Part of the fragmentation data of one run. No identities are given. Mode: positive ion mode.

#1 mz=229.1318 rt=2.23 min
m/z 116.0301; y 10000
m/z 86.0494; y 6079
m/z 141.0664; y 3838
m/z 113.0666; y 3152
m/z 70.0139; y 2961
m/z 84.9933; y 956
m/z 112.9938; y 541
m/z 211.0839; y 441
m/z 142.0705; y 394
m/z 87.0539; y 347
m/z 169.0666; y 271
m/z 117.0341; y 267
m/z 84.0337; y 263

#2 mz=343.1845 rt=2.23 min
m/z 127.0484; y 10000
m/z 155.0485; y 7041
m/z 70.0138; y 2104
m/z 183.1201; y 1237
m/z 303.0706; y 1188
m/z 156.0517; y 776
m/z 104.9915; y 741
m/z 163.0435; y 732
m/z 86.0493; y 725
m/z 128.0513; y 649
m/z 116.0313; y 557
m/z 129.0636; y 517
m/z 211.1183; y 431
m/z 240.1477; y 387

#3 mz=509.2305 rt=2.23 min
m/z 86.0490; y 10000
m/z 173.0260; y 4722
m/z 145.0256; y 4668
m/z 286.1224; y 4224
m/z 201.0966; y 3489
m/z 442.1989; y 3340
m/z 489.2345; y 3035
m/z 345.1745; y 2605
m/z 317.0939; y 2443
m/z 127.0113; y 2408
m/z 171.0818; y 2297
m/z 86.0134; y 2156
m/z 328.1445; y 2152
m/z 171.0444; y 2139

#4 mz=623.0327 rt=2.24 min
m/z 623.0316; y 10000
m/z 540.0027; y 7341
m/z 477.9839; y 2879
m/z 558.0148; y 2757
m/z 475.9878; y 1614
m/z 455.9811; y 1272
m/z 393.9604; y 1260
m/z 415.9627; y 1248
m/z 413.9686; y 1072
m/z 541.0068; y 774
m/z 331.9393; y 716
m/z 351.9480; y 609
m/z 478.9820; y 485
m/z 289.9273; y 476

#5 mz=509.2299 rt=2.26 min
m/z 86.0498; y 10000
m/z 286.1218; y 3210
m/z 201.0981; y 2915
m/z 489.2370; y 2773
m/z 189.0564; y 2725
m/z 145.0265; y 2568
m/z 173.0248; y 2448
m/z 345.1735; y 2247
m/z 171.0452; y 2245
m/z 310.1353; y 2124
m/z 442.1931; y 2028
m/z 171.0831; y 1973
m/z 240.1127; y 1858
m/z 317.0937; y 1700

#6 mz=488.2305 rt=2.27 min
m/z 318.1150; y 10000
m/z 171.0457; y 3958
m/z 86.0130; y 3303
m/z 143.0468; y 2432
m/z 205.0561; y 1827
m/z 319.1192; y 1785
m/z 143.0829; y 1639
m/z 189.0589; y 1533
m/z 148.0267; y 755
m/z 246.0894; y 730
m/z 187.0429; y 723
m/z 300.1038; y 567
m/z 86.0494; y 537
m/z 201.0983; y 444

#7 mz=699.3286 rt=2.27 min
m/z 414.1900; y 10000
m/z 244.1079; y 4260
m/z 697.3184; y 3442
m/z 699.3314; y 3083
m/z 415.1922; y 2118
m/z 511.2465; y 1934
m/z 339.1539; y 1771
m/z 155.0482; y 1727
m/z 301.1348; y 1274
m/z 543.2382; y 1203
m/z 399.1801; y 1121
m/z 268.1100; y 1044
m/z 127.0489; y 983
m/z 171.0465; y 889

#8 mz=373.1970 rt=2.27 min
m/z 132.0285; y 10000
m/z 86.0496; y 5356
m/z 86.0124; y 2163
m/z 129.0285; y 1743
m/z 110.0289; y 1122
m/z 129.0640; y 1027
m/z 143.0828; y 615
m/z 101.0274; y 614
m/z 84.0329; y 589
m/z 171.0455; y 585
m/z 141.0307; y 560
m/z 159.0430; y 551
m/z 167.0582; y 549
m/z 133.0319; y 533

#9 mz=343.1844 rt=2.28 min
m/z 127.0486; y 10000
m/z 155.0485; y 8159
m/z 70.0147; y 2487
m/z 303.0699; y 2346
m/z 183.1212; y 1763
m/z 229.1338; y 1670
m/z 86.0503; y 1539
m/z 163.0426; y 1439
m/z 185.0631; y 1235
m/z 128.0521; y 1214
m/z 129.0644; y 823
m/z 128.0305; y 787
m/z 321.0840; y 698
m/z 116.0299; y 668

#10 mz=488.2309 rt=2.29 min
m/z 318.1152; y 10000
m/z 171.0459; y 3792
m/z 86.0129; y 3323
m/z 143.0464; y 2847
m/z 205.0556; y 2084
m/z 143.0831; y 1688
m/z 319.1179; y 1674
m/z 189.0592; y 1615
m/z 246.0878; y 840
m/z 148.0261; y 694
m/z 187.0432; y 634
m/z 86.0497; y 613
m/z 300.1036; y 460
m/z 201.0967; y 309

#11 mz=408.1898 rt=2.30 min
m/z 173.0260; y 10000
m/z 145.0254; y 4160
m/z 129.0645; y 4138
m/z 186.0958; y 3806
m/z 283.1577; y 2318
m/z 398.1932; y 1713
m/z 155.0489; y 1026
m/z 290.1201; y 1007
m/z 287.1434; y 906
m/z 199.0435; y 815
m/z 244.0720; y 811
m/z 216.0731; y 798
m/z 301.1331; y 711
m/z 174.0286; y 620

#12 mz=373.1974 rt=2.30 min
m/z 132.0284; y 10000
m/z 86.0497; y 4661
m/z 129.0273; y 1273
m/z 86.0125; y 1119
m/z 129.0645; y 724
m/z 101.0280; y 718
m/z 133.0314; y 604
m/z 143.0826; y 556
m/z 110.0284; y 490
m/z 102.0111; y 385
m/z 143.0456; y 371
m/z 87.0524; y 351
m/z 116.0302; y 324
m/z 70.0143; y 299

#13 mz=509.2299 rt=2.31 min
m/z 86.0495; y 10000
m/z 189.0589; y 7275
m/z 381.1671; y 6318
m/z 129.0645; y 5811
m/z 171.0474; y 5137
m/z 201.0974; y 4175
m/z 258.1252; y 3699
m/z 173.0249; y 3562
m/z 286.1235; y 3413
m/z 145.0271; y 3408
m/z 86.0124; y 3228
m/z 155.0484; y 3159
m/z 127.0478; y 2998
m/z 343.1567; y 2961

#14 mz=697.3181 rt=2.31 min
m/z 697.3177; y 10000
m/z 414.1897; y 7153
m/z 511.2466; y 5337
m/z 155.0488; y 5020
m/z 127.0482; y 3921
m/z 244.1078; y 3438
m/z 543.2390; y 2939
m/z 373.1614; y 2443
m/z 268.1106; y 2268
m/z 284.1062; y 2119
m/z 399.1769; y 1857
m/z 640.2943; y 1643
m/z 227.0809; y 1609
m/z 512.2481; y 1473

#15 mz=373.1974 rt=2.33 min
m/z 132.0285; y 10000
m/z 86.0497; y 5156
m/z 86.0130; y 1600
m/z 129.0277; y 1172
m/z 101.0270; y 703
m/z 143.0825; y 686
m/z 133.0328; y 579
m/z 245.1287; y 499
m/z 129.0646; y 485
m/z 84.0325; y 343
m/z 110.0296; y 324
m/z 173.0627; y 312
m/z 116.0311; y 269
m/z 102.0113; y 257

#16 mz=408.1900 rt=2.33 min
m/z 173.0255; y 10000
m/z 129.0646; y 4785
m/z 145.0265; y 4382
m/z 186.0954; y 3438
m/z 283.1587; y 2065
m/z 398.1945; y 1759
m/z 70.0137; y 1102
m/z 120.0416; y 1045
m/z 216.0735; y 1035
m/z 199.0442; y 1031
m/z 287.1409; y 967
m/z 301.1328; y 948
m/z 127.0123; y 929
m/z 84.0334; y 792

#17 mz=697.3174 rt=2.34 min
m/z 697.3171; y 10000
m/z 155.0485; y 4556
m/z 127.0487; y 3965
m/z 543.2392; y 3232
m/z 373.1611; y 2891
m/z 511.2472; y 2500
m/z 640.2931; y 2031
m/z 414.1904; y 1498
m/z 318.1148; y 1420
m/z 171.0451; y 1277
m/z 268.1111; y 1274
m/z 551.2435; y 1194
m/z 284.1053; y 1142
m/z 227.0789; y 1114

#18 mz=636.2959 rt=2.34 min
m/z 260.1045; y 10000
m/z 318.1153; y 7559
m/z 511.2466; y 7261
m/z 634.2823; y 4338
m/z 189.0581; y 3206
m/z 226.0941; y 3057
m/z 171.0449; y 2766
m/z 155.0491; y 2170
m/z 636.2957; y 2054
m/z 386.1954; y 1919
m/z 590.2751; y 1833
m/z 244.1061; y 1809
m/z 341.1689; y 1733
m/z 145.0614; y 1722

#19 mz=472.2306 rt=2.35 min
m/z 208.0825; y 10000
m/z 181.0680; y 9370
m/z 454.2236; y 8921
m/z 209.0669; y 6748
m/z 180.0841; y 6611
m/z 229.0953; y 6167
m/z 183.0841; y 4929
m/z 129.0649; y 4922
m/z 173.0255; y 4136
m/z 355.1492; y 3486
m/z 102.0115; y 3286
m/z 283.1591; y 3020
m/z 455.2250; y 2979
m/z 338.1207; y 2754

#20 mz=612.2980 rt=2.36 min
m/z 286.1226; y 10000
m/z 456.2031; y 7363
m/z 171.0458; y 3169
m/z 318.1148; y 2401
m/z 189.0589; y 2365
m/z 457.2051; y 1691
m/z 268.1102; y 1470
m/z 343.1485; y 1394
m/z 287.1259; y 1344
m/z 155.0486; y 1131
m/z 127.0488; y 588
m/z 86.0134; y 586
m/z 553.2595; y 543
m/z 383.1821; y 491

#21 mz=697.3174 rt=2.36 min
m/z 697.3175; y 10000
m/z 155.0480; y 6992
m/z 318.1150; y 6992
m/z 127.0486; y 4724
m/z 543.2402; y 4089
m/z 373.1608; y 3335
m/z 640.2914; y 2742
m/z 171.0466; y 2512
m/z 286.1234; y 2386
m/z 189.0595; y 2338
m/z 227.0792; y 2133
m/z 244.1076; y 2102
m/z 268.1096; y 1951
m/z 511.2444; y 1802

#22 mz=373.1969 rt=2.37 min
m/z 132.0286; y 10000
m/z 86.0494; y 5083
m/z 86.0130; y 2198
m/z 116.0312; y 1091
m/z 129.0273; y 1021
m/z 173.0619; y 993
m/z 133.0305; y 840
m/z 143.0815; y 743
m/z 171.0455; y 727
m/z 101.0274; y 651
m/z 129.0650; y 579
m/z 143.0451; y 491
m/z 102.0129; y 463
m/z 110.0306; y 410

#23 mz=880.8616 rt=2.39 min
m/z 318.1147; y 10000
m/z 286.1224; y 7568
m/z 787.8278; y 4746
m/z 880.8642; y 4060
m/z 788.3300; y 3540
m/z 488.2294; y 2869
m/z 598.2467; y 2505
m/z 659.2753; y 2158
m/z 511.2474; y 1720
m/z 788.8282; y 1622
m/z 319.1180; y 1519
m/z 258.0895; y 1489
m/z 541.2225; y 1304
m/z 659.7780; y 1208

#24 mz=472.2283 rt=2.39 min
m/z 454.2227; y 10000
m/z 181.0678; y 5806
m/z 229.0951; y 5762
m/z 208.0829; y 5742
m/z 209.0662; y 5415
m/z 283.1592; y 4468
m/z 455.2249; y 3948
m/z 173.0248; y 3877
m/z 244.0715; y 3528
m/z 129.0646; y 3469
m/z 355.1497; y 3184
m/z 338.1222; y 2937
m/z 186.0949; y 2903
m/z 101.0280; y 2834

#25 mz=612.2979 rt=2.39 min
m/z 286.1226; y 10000
m/z 456.2027; y 7285
m/z 171.0460; y 3279
m/z 189.0591; y 2671
m/z 318.1156; y 1877
m/z 457.2062; y 1854
m/z 155.0489; y 1554
m/z 287.1257; y 1399
m/z 268.1098; y 1113
m/z 343.1482; y 1008
m/z 383.1831; y 710
m/z 553.2592; y 668
m/z 143.0468; y 588
m/z 129.0640; y 584

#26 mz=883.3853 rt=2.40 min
m/z 286.1225; y 10000
m/z 883.3868; y 7969
m/z 318.1150; y 3914
m/z 598.2466; y 2693
m/z 511.2466; y 2058
m/z 343.1479; y 1722
m/z 568.2710; y 1715
m/z 787.8300; y 1472
m/z 541.2229; y 1444
m/z 287.1254; y 1427
m/z 788.3329; y 1313
m/z 189.0585; y 1304
m/z 258.0894; y 1168
m/z 171.0452; y 1050

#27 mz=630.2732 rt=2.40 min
m/z 272.1415; y 10000
m/z 155.0483; y 5469
m/z 169.1024; y 5415
m/z 329.1681; y 4065
m/z 197.1010; y 3252
m/z 254.1297; y 2944
m/z 171.0479; y 2306
m/z 630.2767; y 2266
m/z 337.1747; y 2228
m/z 127.0487; y 2186
m/z 226.1310; y 2032
m/z 555.2382; y 2001
m/z 173.0248; y 1943
m/z 302.0843; y 1696

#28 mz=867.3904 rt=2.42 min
m/z 681.3229; y 10000
m/z 867.3912; y 6924
m/z 511.2478; y 5986
m/z 682.3251; y 3313
m/z 512.2510; y 1567
m/z 414.1913; y 962
m/z 438.1920; y 926
m/z 454.1859; y 876
m/z 683.3265; y 737
m/z 318.1161; y 718
m/z 568.2701; y 692
m/z 171.0463; y 661
m/z 624.2623; y 626
m/z 268.1106; y 500

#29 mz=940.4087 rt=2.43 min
m/z 940.4091; y 10000
m/z 697.2833; y 2196
m/z 768.3192; y 1882
m/z 812.3481; y 1503
m/z 318.1161; y 1295
m/z 244.1073; y 1113
m/z 938.4342; y 850
m/z 640.2589; y 840
m/z 867.3893; y 770
m/z 511.2125; y 713
m/z 681.3248; y 708
m/z 396.1795; y 665
m/z 698.2817; y 658
m/z 155.0480; y 645

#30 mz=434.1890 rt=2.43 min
m/z 159.0445; y 10000
m/z 171.0456; y 8184
m/z 120.0408; y 6821
m/z 141.0297; y 6138
m/z 102.0118; y 4834
m/z 268.1104; y 4690
m/z 132.0285; y 4456
m/z 187.0434; y 3999
m/z 70.0140; y 3958
m/z 86.0138; y 3884
m/z 155.0482; y 3616
m/z 261.1086; y 3440
m/z 244.1065; y 2815
m/z 127.0486; y 2793

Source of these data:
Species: Xenorhabdus hominickii
MS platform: impact HD
Preparation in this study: Culture extracts by C18 SPE, resuspended in 80% methanol with amitriptyline standard; UltiMate 3000 UPLC, Kinetex C18 column (50x2.1 mm), Maxis Q-TOF, ESI positive, 5-100% acetonitrile gradient.
Strain: DSM 17903
Extract: water
Setting: growth temperature 28 C
Medium: DSMZ medium 514
Study: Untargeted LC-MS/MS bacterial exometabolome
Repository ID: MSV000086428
